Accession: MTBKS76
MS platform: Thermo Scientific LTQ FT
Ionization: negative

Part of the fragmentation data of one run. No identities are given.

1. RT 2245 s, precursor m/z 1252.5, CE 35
# m/z|Int.
672.2|35
870.3|123
871.4|60
1032.3|999
1033.3|399

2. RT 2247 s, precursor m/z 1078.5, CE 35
# m/z|Int.
1032.3|999

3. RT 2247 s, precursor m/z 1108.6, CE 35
# m/z|Int.
1032.3|46
1060.3|267
1061.5|308
1062.3|999

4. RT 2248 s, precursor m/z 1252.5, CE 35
# m/z|Int.
672.1|48
870.3|136
871.4|47
1032.2|999
1033.4|394

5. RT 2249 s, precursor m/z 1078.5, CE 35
# m/z|Int.
1032.2|999

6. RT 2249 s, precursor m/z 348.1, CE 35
# m/z|Int.
207.0|999
208.1|27
290.8|239
304.0|927
305.1|55

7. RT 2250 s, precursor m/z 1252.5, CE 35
# m/z|Int.
672.1|36
870.3|153
871.4|64
900.3|26
1032.3|999
1033.3|480
1203.7|21

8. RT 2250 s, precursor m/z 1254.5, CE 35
# m/z|Int.
870.4|120
871.4|77
900.3|32
901.4|21
1032.2|999
1033.3|445
1034.3|100
1035.3|27

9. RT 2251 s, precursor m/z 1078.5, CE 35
# m/z|Int.
1032.2|999

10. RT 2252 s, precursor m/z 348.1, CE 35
# m/z|Int.
207.0|985
208.1|31
278.9|23
290.8|250
304.0|999
305.0|34

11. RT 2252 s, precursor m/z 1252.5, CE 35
# m/z|Int.
672.2|36
870.2|141
871.2|78
900.3|151
901.3|39
1032.3|999
1033.4|344
1204.2|25
1205.3|30

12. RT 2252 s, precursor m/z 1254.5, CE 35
# m/z|Int.
672.2|27
870.3|179
871.4|70
900.3|127
901.4|65
1032.3|999
1033.3|465
1034.4|115

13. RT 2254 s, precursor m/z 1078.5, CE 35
# m/z|Int.
1032.2|999

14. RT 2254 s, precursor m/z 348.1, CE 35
# m/z|Int.
207.0|999
208.1|27
278.9|23
290.8|235
304.0|977
305.0|44

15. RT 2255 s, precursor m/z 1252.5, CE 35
# m/z|Int.
672.2|32
738.5|23
870.3|295
871.4|114
900.2|338
901.2|113
1032.2|999
1033.4|410
1204.0|35

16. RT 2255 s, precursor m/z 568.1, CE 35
# m/z|Int.
207.0|195
218.8|31
304.1|138
347.8|999
348.9|41
430.8|29
432.8|21
498.6|27
500.9|32
508.7|24
520.6|37
521.9|29
523.5|29
549.3|41

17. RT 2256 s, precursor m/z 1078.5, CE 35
# m/z|Int.
1032.2|999

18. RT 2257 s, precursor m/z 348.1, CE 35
# m/z|Int.
206.9|976
208.0|39
278.9|25
290.9|233
304.0|999
305.1|43

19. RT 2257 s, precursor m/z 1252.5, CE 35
# m/z|Int.
870.3|151
871.4|73
900.3|165
901.4|64
1032.2|999
1033.3|409

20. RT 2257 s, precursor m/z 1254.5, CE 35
# m/z|Int.
870.4|113
871.4|52
900.3|110
901.3|53
1032.2|999
1033.3|433
1034.3|97

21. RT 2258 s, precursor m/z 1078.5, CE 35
# m/z|Int.
1032.2|999

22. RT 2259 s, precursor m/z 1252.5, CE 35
# m/z|Int.
870.3|125
871.3|43
900.3|93
901.4|38
1032.3|999
1033.3|363

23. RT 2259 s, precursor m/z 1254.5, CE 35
# m/z|Int.
870.3|104
871.3|45
900.3|74
901.4|31
1032.3|999
1033.3|449
1034.3|108

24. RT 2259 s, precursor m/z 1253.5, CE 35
# m/z|Int.
870.3|115
871.4|32
900.3|80
901.4|30
1032.3|999
1033.3|321
1034.3|97

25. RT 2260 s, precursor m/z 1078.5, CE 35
# m/z|Int.
1032.3|999

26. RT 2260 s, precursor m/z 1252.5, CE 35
# m/z|Int.
870.4|113
871.4|46
900.3|79
901.4|31
1032.4|999
1033.3|359

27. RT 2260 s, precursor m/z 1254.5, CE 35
# m/z|Int.
870.3|93
871.3|52
900.3|79
901.4|38
1032.3|999
1033.3|483
1034.2|109
1035.3|26

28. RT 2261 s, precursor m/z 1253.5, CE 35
# m/z|Int.
870.3|105
871.3|38
900.3|94
901.3|30
1032.3|999
1033.3|344
1034.4|84

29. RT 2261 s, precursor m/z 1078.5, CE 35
# m/z|Int.
1032.3|999

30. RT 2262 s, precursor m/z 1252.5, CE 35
# m/z|Int.
672.2|22
870.3|115
871.4|44
900.3|75
901.4|35
1032.3|999
1033.3|369

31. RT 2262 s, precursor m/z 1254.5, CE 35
# m/z|Int.
870.3|92
871.3|36
900.4|61
901.3|27
1032.2|999
1033.3|438
1034.3|107

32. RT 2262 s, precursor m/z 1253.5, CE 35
# m/z|Int.
870.4|98
871.3|31
900.3|87
901.4|24
1032.2|999
1033.3|317
1034.3|78

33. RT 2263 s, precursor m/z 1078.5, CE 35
# m/z|Int.
1032.3|999

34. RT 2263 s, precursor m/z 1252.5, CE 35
# m/z|Int.
870.3|109
871.4|49
900.3|85
901.4|32
1032.2|999
1033.3|391

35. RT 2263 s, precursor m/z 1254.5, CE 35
# m/z|Int.
870.3|91
871.3|37
900.3|65
901.4|28
1032.3|999
1033.3|424
1034.3|94
1035.2|21

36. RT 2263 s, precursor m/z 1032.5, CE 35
# m/z|Int.
576.3|98
577.4|53
672.1|157
673.3|89
684.3|30
738.2|178
739.3|104
870.3|999
871.3|672
900.3|694
901.3|458

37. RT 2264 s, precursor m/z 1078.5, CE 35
# m/z|Int.
1032.2|999

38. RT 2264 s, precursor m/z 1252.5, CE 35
# m/z|Int.
870.3|109
871.3|33
900.3|88
901.3|33
1032.3|999
1033.3|371

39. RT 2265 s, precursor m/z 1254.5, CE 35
# m/z|Int.
870.3|95
871.3|42
900.3|55
901.3|33
1032.3|999
1033.3|454
1034.3|102
1035.4|21

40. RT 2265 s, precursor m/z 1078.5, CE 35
# m/z|Int.
1032.3|999

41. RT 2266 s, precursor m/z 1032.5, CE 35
# m/z|Int.
576.4|102
577.4|53
672.2|185
673.2|55
684.3|32
738.2|178
739.3|55
870.3|999
871.4|539
900.3|713
901.3|416

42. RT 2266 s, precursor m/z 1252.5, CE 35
# m/z|Int.
870.3|107
871.4|53
900.3|62
901.4|32
1032.3|999
1033.3|391

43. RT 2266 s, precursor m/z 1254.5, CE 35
# m/z|Int.
870.4|97
871.3|42
900.3|69
901.3|34
1032.3|999
1033.3|443
1034.3|100

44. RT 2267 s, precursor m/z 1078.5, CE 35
# m/z|Int.
1032.2|999

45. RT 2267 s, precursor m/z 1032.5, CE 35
# m/z|Int.
576.3|110
577.4|40
672.1|164
673.3|60
684.3|33
738.3|167
739.3|108
870.3|999
871.4|587
900.3|731
901.4|425

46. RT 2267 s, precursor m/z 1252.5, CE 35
# m/z|Int.
870.3|114
871.4|45
900.3|88
901.5|31
1032.3|999
1033.3|419

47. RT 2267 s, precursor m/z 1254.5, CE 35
# m/z|Int.
870.3|84
871.4|44
900.3|56
901.3|34
1032.3|999
1033.3|442
1034.4|92

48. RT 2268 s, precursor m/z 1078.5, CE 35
# m/z|Int.
1032.3|999

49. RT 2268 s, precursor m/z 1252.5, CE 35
# m/z|Int.
870.3|100
871.4|36
900.3|87
901.4|28
1032.3|999
1033.3|367

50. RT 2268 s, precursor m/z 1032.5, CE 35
# m/z|Int.
576.3|105
577.4|52
672.1|162
673.2|79
684.4|30
738.3|204
739.3|94
870.3|999
871.4|647
900.3|711
901.4|459

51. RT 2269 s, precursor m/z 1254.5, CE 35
# m/z|Int.
870.4|100
871.4|46
900.3|60
901.3|28
1032.2|999
1033.3|467
1034.4|103

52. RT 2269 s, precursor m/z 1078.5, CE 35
# m/z|Int.
1032.3|999

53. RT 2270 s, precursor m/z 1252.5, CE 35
# m/z|Int.
870.4|105
871.4|43
900.3|69
901.3|36
1032.3|999
1033.3|372

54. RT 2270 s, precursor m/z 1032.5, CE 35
# m/z|Int.
576.3|108
577.5|45
672.2|169
673.2|97
684.3|43
685.3|26
738.3|182
739.3|136
870.3|999
871.3|631
900.3|762
901.4|495

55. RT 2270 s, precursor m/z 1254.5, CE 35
# m/z|Int.
870.4|91
871.4|33
900.3|76
901.4|32
1032.2|999
1033.3|415
1034.3|96

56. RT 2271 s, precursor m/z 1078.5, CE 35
# m/z|Int.
1032.3|999

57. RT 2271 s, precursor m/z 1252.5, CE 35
# m/z|Int.
870.3|128
871.3|55
900.4|98
901.4|35
1032.3|999
1033.3|375

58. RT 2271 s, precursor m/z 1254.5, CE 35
# m/z|Int.
870.3|104
871.4|41
900.4|61
901.3|42
1032.3|999
1033.3|471
1034.3|118

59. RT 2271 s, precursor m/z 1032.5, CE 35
# m/z|Int.
576.3|94
577.4|51
672.2|135
673.3|71
684.4|33
738.3|167
739.3|97
870.3|999
871.4|623
900.3|635
901.3|413

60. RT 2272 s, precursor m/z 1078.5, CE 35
# m/z|Int.
1032.2|999
